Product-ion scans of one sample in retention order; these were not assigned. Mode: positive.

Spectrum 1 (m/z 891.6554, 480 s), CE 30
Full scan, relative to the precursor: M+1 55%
411.7169  30 / 184.0743  100 / 136.6508  30

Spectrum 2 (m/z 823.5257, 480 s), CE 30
596.0327  24 / 524.3140  75 / 502.3282  66 / 475.3379  28 / 282.7991  26 / 184.0738  100 / 95.9378  26 / 86.0967  56

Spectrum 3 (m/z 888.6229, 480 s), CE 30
868.5615  21 / 327.2900  20 / 184.0730  100 / 118.2221  17 / 103.5574  17

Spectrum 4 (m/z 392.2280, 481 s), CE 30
288.1988  17 / 221.9948  14 / 150.0266  62 / 149.0228  100

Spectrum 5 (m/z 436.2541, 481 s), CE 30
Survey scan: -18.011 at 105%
393.1152  92 / 374.7375  90 / 159.0602  89 / 88.8056  87 / 71.3238  100 / 50.5887  93

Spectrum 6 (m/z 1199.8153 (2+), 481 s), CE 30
1379.0007  9 / 644.4743  10 / 524.3157  15 / 184.0732  100 / 176.1644  8

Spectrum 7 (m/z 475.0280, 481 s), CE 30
374.1078  100 / 225.3697  92 / 167.5592  99 / 65.3908  92

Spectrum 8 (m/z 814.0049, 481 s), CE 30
645.4896  18 / 524.3145  11 / 294.9982  9 / 262.9897  9 / 184.0730  100 / 170.0583  26 / 131.0863  12 / 119.0860  12

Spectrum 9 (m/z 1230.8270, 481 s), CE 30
767.4677  20 / 411.4656  15 / 378.8203  14 / 323.2177  15 / 184.0736  100

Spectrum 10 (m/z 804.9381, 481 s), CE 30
185.0766  3 / 184.0733  100 / 86.0963  3

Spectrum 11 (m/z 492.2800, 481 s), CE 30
442.9402  86 / 268.4489  100 / 257.6205  87 / 61.1918  93 / 55.5761  97

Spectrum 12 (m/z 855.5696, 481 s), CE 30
749.3943  22 / 696.0923  23 / 567.1791  23 / 184.0728  100

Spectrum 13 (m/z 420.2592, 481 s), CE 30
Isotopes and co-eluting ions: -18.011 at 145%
208.0728  100 / 141.4786  86 / 82.6504  85 / 60.8514  78 / 55.3838  98

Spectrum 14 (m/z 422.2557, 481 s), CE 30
341.1829  100 / 86.0967  68 / 75.9039  64 / 53.0356  62

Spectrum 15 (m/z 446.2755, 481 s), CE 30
234.9095  88 / 196.8391  92 / 196.8157  88 / 194.1289  100

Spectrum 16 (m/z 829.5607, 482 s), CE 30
184.0733  100 / 124.9997  2

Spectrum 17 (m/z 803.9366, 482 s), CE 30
184.0734  100 / 86.0963  3

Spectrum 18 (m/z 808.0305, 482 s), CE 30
187.0810  3 / 186.0776  26 / 185.0766  36 / 184.0733  100 / 124.9996  3 / 86.0963  5

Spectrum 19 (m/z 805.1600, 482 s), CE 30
185.0764  5 / 184.0733  100 / 86.0962  3

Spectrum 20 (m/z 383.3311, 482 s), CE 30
383.3321  100 / 245.2385  27 / 151.1204  24 / 65.0427  25

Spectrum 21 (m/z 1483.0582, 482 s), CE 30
891.6444  2 / 767.5423  3 / 766.5301  3 / 716.5172  4 / 500.3111  2 / 185.0767  8 / 184.0732  100

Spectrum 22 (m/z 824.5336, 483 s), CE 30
766.5484  7 / 524.3152  7 / 184.0733  100 / 184.0526  5 / 125.9366  5

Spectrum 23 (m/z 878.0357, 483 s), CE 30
799.8690  98 / 224.4080  100 / 101.3527  73 / 97.2294  75

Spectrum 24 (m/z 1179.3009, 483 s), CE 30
1029.5035  11 / 951.3456  9 / 605.4581  18 / 331.6659  10 / 310.6871  10 / 184.0732  100 / 146.9833  9 / 128.8497  9

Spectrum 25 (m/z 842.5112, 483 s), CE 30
783.4258  26 / 468.4942  20 / 422.3789  13 / 230.1828  17 / 184.0730  100 / 162.9559  47

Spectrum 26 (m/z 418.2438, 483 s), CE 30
95.2402  81 / 74.7584  81 / 72.3130  85 / 58.0693  91 / 54.9922  100 / 53.2230  78

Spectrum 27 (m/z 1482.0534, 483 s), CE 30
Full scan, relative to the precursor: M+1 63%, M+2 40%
766.5371  5 / 716.5197  6 / 184.0732  100

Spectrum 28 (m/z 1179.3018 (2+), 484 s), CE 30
1787.3407  7 / 827.5414  8 / 729.4432  21 / 605.4575  21 / 524.3162  15 / 502.3444  7 / 217.7193  6 / 208.4900  7 / 184.0732  100

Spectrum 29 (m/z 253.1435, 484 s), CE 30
208.1434  70 / 187.8749  100 / 159.9500  93 / 119.0717  87 / 58.0078  80

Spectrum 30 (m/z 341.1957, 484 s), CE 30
262.2521  97 / 252.1830  90 / 82.1157  100 / 79.9750  97 / 53.9719  94

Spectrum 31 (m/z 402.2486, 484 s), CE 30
341.1769  100 / 153.6658  68 / 69.9611  61

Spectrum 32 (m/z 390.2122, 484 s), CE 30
329.7889  20 / 205.4174  18 / 149.0232  100 / 129.6317  22

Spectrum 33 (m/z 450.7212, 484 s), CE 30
355.0283  90 / 234.9743  81 / 231.8829  84 / 227.0842  85 / 95.0844  100 / 68.0726  77 / 62.9132  78 / 56.8926  72

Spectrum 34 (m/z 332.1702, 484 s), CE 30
296.9662  85 / 259.7523  73 / 223.0309  100 / 85.9855  80

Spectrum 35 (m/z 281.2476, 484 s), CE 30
148.3601  92 / 90.8951  87 / 82.0561  100 / 60.8218  98

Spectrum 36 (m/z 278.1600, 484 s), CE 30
213.5797  27 / 165.0441  35 / 149.0234  100 / 81.2850  27 / 79.5690  25

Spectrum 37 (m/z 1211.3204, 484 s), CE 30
184.0735  100 / 146.9816  21

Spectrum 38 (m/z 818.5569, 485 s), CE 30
186.0782  6 / 185.0762  18 / 184.0733  100 / 136.0621  3 / 104.1063  3 / 86.0965  7

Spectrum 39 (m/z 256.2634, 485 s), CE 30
256.2640  100 / 181.9083  24 / 76.9707  22 / 58.0136  26

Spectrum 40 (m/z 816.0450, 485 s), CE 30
184.0732  100 / 86.0962  4

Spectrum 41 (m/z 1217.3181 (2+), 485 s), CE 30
1039.0231  22 / 826.5330  21 / 767.4661  19 / 643.4656  34 / 535.1918  17 / 184.0730  100

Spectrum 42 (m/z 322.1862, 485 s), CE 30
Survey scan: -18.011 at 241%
293.9205  77 / 139.0120  100 / 86.8996  90 / 73.3182  87 / 58.5650  73 / 52.5254  83

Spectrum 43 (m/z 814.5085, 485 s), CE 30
631.4746  33 / 524.3144  28 / 523.2446  10 / 502.3335  13 / 464.3122  14 / 387.1219  9 / 263.9692  12 / 184.0733  100 / 146.9821  25 / 86.0964  25

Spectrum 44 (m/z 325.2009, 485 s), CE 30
264.2823  84 / 254.3356  88 / 195.5119  84 / 89.0999  84 / 87.3773  100 / 77.7076  90 / 74.2209  83 / 73.1617  78

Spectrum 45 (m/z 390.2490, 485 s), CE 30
272.6449  20 / 212.0262  21 / 149.0229  100 / 101.3639  20 / 89.6451  19

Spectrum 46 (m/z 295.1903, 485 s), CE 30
289.0212  78 / 265.2205  75 / 260.7894  87 / 255.2184  80 / 247.7329  77 / 236.8848  89 / 220.9825  78 / 212.9736  76 / 212.2564  79 / 203.1665  82 / 200.7930  87 / 177.8101  75 / 175.8672  76 / 163.9434  80 / 145.1322  81 / 143.8661  79 / 137.8319  83 / 106.0053  93 / 82.9600  81 / 81.9670  80 / 70.8877  83 / 70.8825  100 / 68.0767  85 / 65.0258  81 / 63.9337  86 / 57.9422  83 / 54.9300  76 / 52.0578  72

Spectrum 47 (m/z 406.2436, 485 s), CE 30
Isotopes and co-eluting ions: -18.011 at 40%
234.1549  100 / 173.7101  83 / 120.1545  79 / 68.8668  73

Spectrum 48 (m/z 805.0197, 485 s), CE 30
185.0765  4 / 184.0733  100 / 86.0963  3

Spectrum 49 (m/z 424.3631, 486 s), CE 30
278.8012  82 / 221.1480  74 / 136.7170  100 / 75.9470  76 / 69.7413  86 / 59.6850  86

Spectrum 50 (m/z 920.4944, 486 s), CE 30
524.3154  58 / 484.0808  47 / 369.8814  42 / 300.0169  100 / 249.2038  50 / 193.9142  51 / 184.0742  89 / 146.8320  44

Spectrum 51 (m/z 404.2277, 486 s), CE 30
349.4780  90 / 322.8131  95 / 194.4740  81 / 188.0204  84 / 101.7229  95 / 93.8987  100 / 86.7013  88

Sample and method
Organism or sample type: Caenorhabditis elegans
Instrument: Thermo Orbitrap ID-X Tribrid
Time: day 1 adult
Genotype: wild type
Medium: NGM plates with OP50, 51 mM NaCl
Method: positive mode lipidomics, C18
Material: whole worms (day 1 adults)
Sample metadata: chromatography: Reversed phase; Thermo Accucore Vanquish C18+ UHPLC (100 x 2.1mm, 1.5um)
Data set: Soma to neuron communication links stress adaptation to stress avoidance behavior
